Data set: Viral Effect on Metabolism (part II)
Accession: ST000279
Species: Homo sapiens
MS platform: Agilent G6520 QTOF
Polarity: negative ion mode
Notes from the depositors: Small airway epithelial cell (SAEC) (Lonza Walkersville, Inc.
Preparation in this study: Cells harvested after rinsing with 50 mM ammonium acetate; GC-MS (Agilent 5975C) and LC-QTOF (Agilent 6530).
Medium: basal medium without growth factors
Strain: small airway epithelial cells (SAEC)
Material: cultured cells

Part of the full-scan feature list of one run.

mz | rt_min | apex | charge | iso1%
389.267 | 26.80 | 2.2e3 | - | -
278.157 | 26.80 | 1.8e3 | - | -
487.285 | 26.81 | 3.7e3 | - | -
460.310 | 26.81 | 3.4e3 | - | -
511.287 | 26.81 | 3.3e3 | - | -
291.217 | 26.81 | 2.9e3 | - | -
446.277 | 26.81 | 2.4e3 | - | -
365.231 | 26.83 | 5.3e3 | - | -
591.339 | 26.83 | 5.0e3 | - | -
301.239 | 26.83 | 4.9e3 | - | -
192.073 | 26.83 | 3.7e3 | - | -
625.397 | 26.83 | 3.5e3 | - | -
446.279 | 26.83 | 3.2e3 | - | -
406.250 | 26.83 | 2.8e3 | - | -
517.291 | 26.83 | 2.3e3 | - | -
537.328 | 26.83 | 2.0e3 | - | -
627.369 | 26.83 | 1.8e3 | - | -
389.263 | 26.83 | 1.6e3 | - | -
588.337 | 26.83 | 1.6e3 | - | -
347.214 | 26.84 | 3.6e3 | - | -
565.327 | 26.84 | 3.3e3 | - | -
499.288 | 26.84 | 2.9e3 | - | -
445.289 | 26.84 | 2.9e3 | - | -
291.110 | 26.84 | 2.7e3 | - | -
756.460 | 26.84 | 2.6e3 | - | -
517.297 | 26.84 | 2.4e3 | - | -
635.365 | 26.84 | 2.4e3 | - | -
492.324 | 26.84 | 2.3e3 | - | -
195.040 | 26.84 | 2.1e3 | - | -
475.304 | 26.86 | 4.8e3 | - | -
592.335 | 26.86 | 3.0e3 | 1 | 62
294.986 | 26.86 | 2.8e3 | - | -
515.289 | 26.86 | 2.2e3 | - | -
431.270 | 26.86 | 1.9e3 | - | -
192.907 | 26.86 | 1.9e3 | - | -
774.470 | 26.86 | 1.8e3 | - | -
479.303 | 26.86 | 1.8e3 | - | -
176.985 | 26.86 | 1.8e3 | - | -
393.206 | 26.86 | 1.7e3 | - | -
253.224 | 26.86 | 1.7e3 | - | -
516.302 | 26.86 | 1.7e3 | - | -
450.314 | 26.88 | 5.1e3 | - | -
609.359 | 26.88 | 5.0e3 | - | -
489.303 | 26.88 | 4.2e3 | - | -
178.987 | 26.88 | 3.1e3 | - | -
420.264 | 26.88 | 2.6e3 | - | -
564.347 | 26.88 | 2.5e3 | - | -
295.228 | 26.88 | 2.5e3 | - | -
392.247 | 26.88 | 2.3e3 | - | -
502.333 | 26.88 | 2.2e3 | - | -
514.299 | 26.88 | 2.2e3 | - | -
145.037 | 26.88 | 2.2e3 | - | -
207.018 | 26.88 | 2.2e3 | - | -
584.334 | 26.88 | 2.0e3 | - | -
637.367 | 26.88 | 1.9e3 | - | -
503.300 | 26.88 | 1.9e3 | - | -
488.296 | 26.88 | 1.9e3 | - | -
623.358 | 26.88 | 1.8e3 | - | -
369.198 | 26.88 | 1.7e3 | - | -
512.290 | 26.88 | 1.6e3 | - | -
755.459 | 26.89 | 4.6e3 | - | -
364.241 | 26.89 | 3.9e3 | - | -
430.254 | 26.89 | 2.6e3 | - | -
478.315 | 26.89 | 2.5e3 | - | -
491.300 | 26.89 | 2.5e3 | - | -
278.158 | 26.89 | 2.0e3 | - | -
259.227 | 26.89 | 1.9e3 | - | -
134.980 | 26.89 | 1.8e3 | - | -
366.231 | 26.89 | 1.7e3 | - | -
500.287 | 26.89 | 1.7e3 | - | -
397.146 | 26.89 | 1.6e3 | - | -
287.226 | 26.91 | 5.1e3 | - | -
261.131 | 26.91 | 3.3e3 | - | -
359.206 | 26.91 | 2.8e3 | - | -
369.106 | 26.91 | 2.6e3 | - | -
600.379 | 26.91 | 2.6e3 | - | -
438.969 | 26.91 | 2.6e3 | - | -
699.424 | 26.91 | 2.1e3 | 1 | 58
233.165 | 26.91 | 2.1e3 | - | -
477.329 | 26.93 | 3.6e3 | - | -
419.277 | 26.93 | 3.5e3 | - | -
313.239 | 26.93 | 3.1e3 | - | -
235.113 | 26.93 | 2.7e3 | - | -
485.275 | 26.93 | 2.6e3 | - | -
117.002 | 26.93 | 2.4e3 | - | -
451.309 | 26.93 | 2.4e3 | - | -
471.271 | 26.93 | 2.2e3 | - | -
481.311 | 26.93 | 2.1e3 | - | -
222.039 | 26.93 | 1.9e3 | - | -
516.311 | 26.93 | 1.7e3 | - | -
319.265 | 26.93 | 1.7e3 | - | -
501.285 | 26.93 | 1.7e3 | - | -
377.204 | 26.93 | 1.7e3 | - | -
279.138 | 26.94 | 4.3e3 | - | -
608.385 | 26.94 | 4.0e3 | - | -
624.405 | 26.94 | 3.9e3 | - | -
303.222 | 26.94 | 2.9e3 | - | -
269.231 | 26.94 | 2.9e3 | - | -
436.281 | 26.94 | 2.6e3 | - | -
495.285 | 26.94 | 2.5e3 | - | -
621.359 | 26.94 | 2.5e3 | - | -
497.286 | 26.94 | 2.3e3 | - | -
429.267 | 26.94 | 1.8e3 | - | -
244.992 | 26.94 | 1.7e3 | - | -
304.174 | 26.96 | 3.8e3 | - | -
199.173 | 26.96 | 3.6e3 | - | -
490.309 | 26.96 | 2.8e3 | - | -
344.281 | 26.96 | 2.4e3 | - | -
538.329 | 26.96 | 2.4e3 | - | -
285.206 | 26.96 | 2.3e3 | - | -
237.119 | 26.96 | 2.2e3 | - | -
617.371 | 26.96 | 2.1e3 | - | -
507.312 | 26.96 | 1.8e3 | - | -
414.255 | 26.98 | 5.1e3 | - | -
297.202 | 26.98 | 4.1e3 | - | -
457.293 | 26.98 | 2.5e3 | - | -
727.466 | 26.98 | 2.4e3 | - | -
353.202 | 26.98 | 2.4e3 | - | -
570.225 | 26.98 | 2.3e3 | - | -
601.355 | 26.98 | 2.2e3 | - | -
732.431 | 26.98 | 2.1e3 | - | -
441.277 | 26.98 | 1.9e3 | - | -
317.235 | 26.99 | 2.4e3 | - | -
511.296 | 26.99 | 2.4e3 | - | -
495.291 | 26.99 | 2.3e3 | - | -
757.443 | 26.99 | 1.8e3 | - | -
548.292 | 26.99 | 1.7e3 | - | -
563.355 | 27.01 | 3.0e3 | - | -
494.973 | 27.01 | 2.8e3 | - | -
428.268 | 27.01 | 2.1e3 | - | -
661.364 | 27.01 | 2.0e3 | 1 | 67
733.448 | 27.01 | 1.9e3 | - | -
389.274 | 27.01 | 1.8e3 | - | -
471.283 | 27.01 | 1.8e3 | - | -
469.274 | 27.01 | 1.6e3 | - | -
575.276 | 27.03 | 5.3e3 | 1 | 47
569.217 | 27.03 | 4.9e3 | - | -
309.179 | 27.03 | 4.4e3 | - | -
583.347 | 27.03 | 4.2e3 | - | -
618.324 | 27.03 | 3.1e3 | - | -
305.154 | 27.03 | 3.0e3 | - | -
481.165 | 27.03 | 2.6e3 | - | -
547.272 | 27.03 | 2.5e3 | - | -
891.547 | 27.03 | 2.4e3 | 1 | 55
775.460 | 27.03 | 2.3e3 | - | -
488.965 | 27.03 | 2.3e3 | - | -
566.319 | 27.03 | 2.2e3 | - | -
747.457 | 27.03 | 1.8e3 | - | -
236.052 | 27.03 | 1.8e3 | - | -
745.459 | 27.03 | 1.7e3 | - | -
590.335 | 27.03 | 1.7e3 | - | -
653.276 | 27.03 | 1.7e3 | - | -
716.428 | 27.03 | 1.6e3 | - | -
544.968 | 27.04 | 3.9e3 | - | -
537.192 | 27.04 | 3.8e3 | 1 | 34
430.976 | 27.04 | 3.6e3 | - | -
546.248 | 27.04 | 3.0e3 | - | -
305.149 | 27.04 | 2.9e3 | - | -
517.093 | 27.04 | 2.7e3 | - | -
717.452 | 27.04 | 2.6e3 | - | -
480.973 | 27.04 | 2.5e3 | - | -
619.333 | 27.04 | 2.2e3 | 1 | 61
759.446 | 27.04 | 1.8e3 | - | -
310.906 | 27.04 | 1.7e3 | - | -
577.289 | 27.04 | 1.7e3 | - | -
271.231 | 27.06 | 5.2e3 | - | -
257.233 | 27.06 | 2.0e3 | - | -
530.969 | 27.06 | 2.0e3 | - | -
865.533 | 27.06 | 2.0e3 | 1 | 64
758.442 | 27.06 | 1.9e3 | - | -
306.156 | 27.06 | 1.7e3 | - | -
279.164 | 27.08 | 4.6e3 | - | -
594.964 | 27.08 | 4.3e3 | - | -
487.294 | 27.08 | 3.2e3 | - | -
273.243 | 27.08 | 2.5e3 | - | -
194.984 | 27.08 | 2.5e3 | - | -
381.231 | 27.08 | 2.5e3 | - | -
279.234 | 27.08 | 2.1e3 | - | -
431.274 | 27.08 | 1.7e3 | - | -
623.364 | 27.08 | 1.7e3 | - | -
580.965 | 27.08 | 1.7e3 | - | -
485.282 | 27.09 | 1.9e3 | - | -
298.166 | 27.09 | 1.8e3 | - | -
539.295 | 27.09 | 1.7e3 | - | -
337.211 | 27.11 | 4.4e3 | - | -
773.471 | 27.13 | 3.3e3 | 1 | 54
565.224 | 27.13 | 2.2e3 | - | -
244.990 | 27.13 | 1.9e3 | - | -
513.284 | 27.13 | 1.8e3 | - | -
574.297 | 27.13 | 1.8e3 | - | -
467.309 | 27.13 | 1.7e3 | - | -
471.276 | 27.13 | 1.6e3 | - | -
351.224 | 27.14 | 4.8e3 | - | -
597.251 | 27.14 | 3.9e3 | 1 | 37
603.323 | 27.14 | 3.1e3 | 1 | 55
514.675 | 27.14 | 2.6e3 | 2 | 63
646.350 | 27.14 | 2.1e3 | - | -
379.250 | 27.14 | 1.9e3 | - | -
583.234 | 27.16 | 4.7e3 | - | -
532.268 | 27.16 | 3.6e3 | 1 | 50
286.103 | 27.16 | 3.2e3 | - | -
392.251 | 27.16 | 3.1e3 | - | -
647.360 | 27.16 | 2.0e3 | - | -
254.076 | 27.16 | 1.9e3 | - | -
545.124 | 27.16 | 1.8e3 | - | -
183.014 | 27.18 | 2.2e3 | - | -
515.288 | 27.18 | 1.9e3 | - | -
488.300 | 27.18 | 1.7e3 | - | -
379.255 | 27.19 | 3.1e3 | - | -
397.149 | 27.19 | 2.0e3 | - | -
560.302 | 27.19 | 1.9e3 | - | -
699.428 | 27.19 | 1.8e3 | - | -
495.179 | 27.19 | 1.8e3 | - | -
631.343 | 27.19 | 1.8e3 | - | -
389.279 | 27.19 | 1.7e3 | - | -
575.282 | 27.21 | 2.2e3 | - | -
490.305 | 27.21 | 2.2e3 | - | -
538.323 | 27.21 | 2.1e3 | - | -
611.262 | 27.21 | 2.0e3 | - | -
289.123 | 27.21 | 1.7e3 | - | -
529.280 | 27.21 | 1.6e3 | - | -
361.195 | 27.23 | 2.8e3 | - | -
625.395 | 27.23 | 2.7e3 | - | -
499.284 | 27.23 | 2.1e3 | - | -
307.025 | 27.23 | 1.7e3 | - | -
286.106 | 27.24 | 3.6e3 | - | -
291.106 | 27.24 | 3.5e3 | - | -
487.285 | 27.24 | 2.7e3 | - | -
315.240 | 27.24 | 2.0e3 | - | -
464.300 | 27.24 | 1.8e3 | - | -
311.296 | 27.26 | 2.8e3 | - | -
517.298 | 27.26 | 1.8e3 | - | -
485.269 | 27.26 | 1.8e3 | - | -
361.192 | 27.28 | 3.5e3 | - | -
347.206 | 27.28 | 3.5e3 | - | -
383.127 | 27.28 | 2.3e3 | - | -
392.244 | 27.28 | 2.1e3 | - | -
430.252 | 27.28 | 2.1e3 | - | -
291.108 | 27.29 | 3.5e3 | - | -
194.985 | 27.29 | 2.8e3 | - | -
462.286 | 27.29 | 2.6e3 | - | -
418.254 | 27.31 | 3.4e3 | - | -
497.281 | 27.31 | 2.2e3 | - | -
511.289 | 27.31 | 2.0e3 | - | -
514.301 | 27.31 | 1.9e3 | - | -
259.229 | 27.31 | 1.7e3 | - | -
145.038 | 27.33 | 1.8e3 | - | -
367.360 | 27.33 | 1.7e3 | - | -
538.326 | 27.34 | 2.1e3 | - | -
215.042 | 27.34 | 1.9e3 | - | -
352.098 | 27.34 | 1.8e3 | - | -
488.287 | 27.34 | 1.7e3 | - | -
460.306 | 27.36 | 3.0e3 | - | -
339.200 | 27.36 | 2.3e3 | - | -
211.069 | 27.36 | 2.2e3 | - | -
491.295 | 27.36 | 1.6e3 | - | -
477.318 | 27.38 | 2.3e3 | - | -
285.202 | 27.38 | 1.9e3 | - | -
269.242 | 27.38 | 1.9e3 | - | -
650.410 | 27.38 | 1.7e3 | - | -
569.218 | 27.38 | 1.6e3 | - | -
564.345 | 27.39 | 2.2e3 | - | -
603.338 | 27.39 | 1.8e3 | - | -
157.089 | 27.41 | 2.5e3 | - | -
287.050 | 27.41 | 2.4e3 | - | -
565.326 | 27.43 | 2.2e3 | - | -
307.021 | 27.43 | 1.9e3 | - | -
465.302 | 27.44 | 3.2e3 | - | -
450.307 | 27.44 | 2.5e3 | - | -
235.110 | 27.44 | 2.4e3 | - | -
457.280 | 27.44 | 2.2e3 | - | -
291.106 | 27.46 | 3.4e3 | - | -
470.256 | 27.48 | 2.6e3 | - | -
372.114 | 27.48 | 1.8e3 | - | -
352.094 | 27.48 | 1.7e3 | - | -
263.109 | 27.49 | 2.4e3 | - | -
194.063 | 27.49 | 1.9e3 | - | -
263.048 | 27.51 | 2.5e3 | - | -
287.225 | 27.53 | 2.9e3 | - | -
261.061 | 27.53 | 2.2e3 | - | -
471.272 | 27.54 | 2.2e3 | - | -
277.060 | 27.54 | 1.7e3 | - | -
334.148 | 27.56 | 2.7e3 | - | -
297.210 | 27.56 | 2.4e3 | - | -
235.107 | 27.56 | 2.2e3 | - | -
483.270 | 27.56 | 2.0e3 | - | -
208.939 | 27.56 | 1.7e3 | - | -
255.029 | 27.58 | 3.6e3 | - | -
269.250 | 27.58 | 1.7e3 | - | -
517.287 | 27.58 | 1.7e3 | - | -
419.266 | 27.59 | 2.1e3 | - | -
117.001 | 27.61 | 2.1e3 | - | -
236.054 | 27.63 | 2.1e3 | - | -
168.970 | 27.63 | 1.8e3 | - | -
603.342 | 27.64 | 1.9e3 | - | -
327.016 | 27.64 | 1.8e3 | - | -
352.089 | 27.66 | 1.7e3 | - | -
322.212 | 27.68 | 2.2e3 | - | -
307.018 | 27.68 | 2.0e3 | - | -
297.199 | 27.69 | 2.1e3 | - | -
315.243 | 27.69 | 1.9e3 | - | -
457.287 | 27.69 | 1.8e3 | - | -
297.156 | 27.71 | 3.0e3 | - | -
195.038 | 27.71 | 2.5e3 | - | -
497.279 | 27.71 | 1.7e3 | - | -
120.036 | 27.73 | 3.2e3 | - | -
489.298 | 27.73 | 2.5e3 | - | -
194.988 | 27.76 | 2.4e3 | - | -
462.285 | 27.76 | 2.3e3 | - | -
345.090 | 27.76 | 2.2e3 | - | -
269.244 | 27.76 | 1.7e3 | - | -
237.095 | 27.76 | 1.6e3 | - | -
397.142 | 27.78 | 2.3e3 | - | -
289.115 | 27.78 | 1.9e3 | - | -
134.977 | 27.79 | 2.0e3 | - | -
457.285 | 27.81 | 1.6e3 | - | -
325.027 | 27.83 | 3.7e3 | - | -
236.052 | 27.84 | 1.9e3 | - | -
262.077 | 27.86 | 3.2e3 | - | -
489.303 | 27.86 | 2.5e3 | - | -
420.254 | 27.86 | 2.0e3 | - | -
625.390 | 27.86 | 1.9e3 | - | -
178.048 | 27.86 | 1.7e3 | - | -
315.242 | 27.86 | 1.7e3 | - | -
269.047 | 27.88 | 2.0e3 | - | -
583.339 | 27.89 | 2.1e3 | - | -
285.205 | 27.89 | 1.9e3 | - | -
569.215 | 27.89 | 1.6e3 | - | -
236.049 | 27.91 | 2.0e3 | - | -
337.230 | 27.91 | 1.7e3 | - | -
352.095 | 27.91 | 1.7e3 | - | -
285.200 | 27.93 | 2.1e3 | - | -
307.021 | 27.93 | 2.0e3 | - | -
279.137 | 27.93 | 1.7e3 | - | -
555.205 | 27.96 | 2.4e3 | - | -
195.039 | 27.96 | 2.3e3 | - | -
445.283 | 27.96 | 1.9e3 | - | -
268.152 | 27.98 | 2.3e3 | - | -
297.038 | 28.01 | 1.6e3 | - | -
575.275 | 28.03 | 2.1e3 | - | -
244.990 | 28.03 | 1.7e3 | - | -
419.266 | 28.03 | 1.6e3 | - | -
215.039 | 28.04 | 2.6e3 | - | -
460.303 | 28.04 | 2.0e3 | - | -
565.327 | 28.04 | 1.7e3 | - | -
120.034 | 28.06 | 3.4e3 | - | -
307.163 | 28.06 | 1.9e3 | - | -
415.267 | 28.06 | 1.9e3 | - | -
327.018 | 28.06 | 1.9e3 | - | -
569.214 | 28.06 | 1.8e3 | - | -
450.298 | 28.06 | 1.7e3 | - | -
406.248 | 28.06 | 1.6e3 | - | -
315.248 | 28.08 | 1.7e3 | - | -
351.096 | 28.09 | 4.7e3 | - | -
347.203 | 28.11 | 2.1e3 | - | -
304.172 | 28.13 | 2.9e3 | - | -
377.192 | 28.13 | 2.1e3 | - | -
564.341 | 28.13 | 1.8e3 | - | -
279.136 | 28.13 | 1.8e3 | - | -
497.278 | 28.16 | 1.8e3 | - | -
477.315 | 28.16 | 1.8e3 | - | -
263.102 | 28.18 | 2.1e3 | - | -
307.164 | 28.18 | 1.9e3 | - | -
569.222 | 28.18 | 1.8e3 | - | -
215.038 | 28.21 | 2.9e3 | - | -
583.338 | 28.21 | 1.8e3 | - | -
377.197 | 28.21 | 1.6e3 | - | -
365.234 | 28.23 | 2.5e3 | - | -
289.113 | 28.23 | 1.8e3 | - | -
236.050 | 28.24 | 2.0e3 | - | -
261.129 | 28.26 | 2.7e3 | - | -
234.050 | 28.26 | 2.3e3 | - | -
176.931 | 28.26 | 2.3e3 | - | -
625.386 | 28.26 | 1.8e3 | - | -
555.215 | 28.28 | 2.3e3 | - | -
583.346 | 28.28 | 1.9e3 | - | -
237.094 | 28.28 | 1.6e3 | - | -
222.035 | 28.31 | 3.1e3 | - | -
294.986 | 28.34 | 2.2e3 | - | -
345.089 | 28.34 | 1.9e3 | - | -
257.048 | 28.34 | 1.7e3 | - | -
477.308 | 28.34 | 1.7e3 | - | -
366.109 | 28.34 | 1.7e3 | - | -
347.207 | 28.36 | 2.2e3 | - | -
327.015 | 28.36 | 1.7e3 | - | -
445.285 | 28.36 | 1.7e3 | - | -
307.023 | 28.38 | 2.1e3 | - | -
487.280 | 28.38 | 1.8e3 | - | -
430.251 | 28.38 | 1.8e3 | - | -
277.056 | 28.39 | 1.7e3 | - | -
195.040 | 28.41 | 2.6e3 | - | -
287.102 | 28.41 | 2.2e3 | - | -
277.058 | 28.43 | 1.7e3 | - | -
263.104 | 28.44 | 2.2e3 | - | -
462.288 | 28.44 | 1.9e3 | - | -
603.340 | 28.44 | 1.7e3 | - | -
183.012 | 28.46 | 2.2e3 | - | -
460.300 | 28.46 | 2.2e3 | - | -
315.249 | 28.46 | 1.7e3 | - | -
487.287 | 28.48 | 1.9e3 | - | -
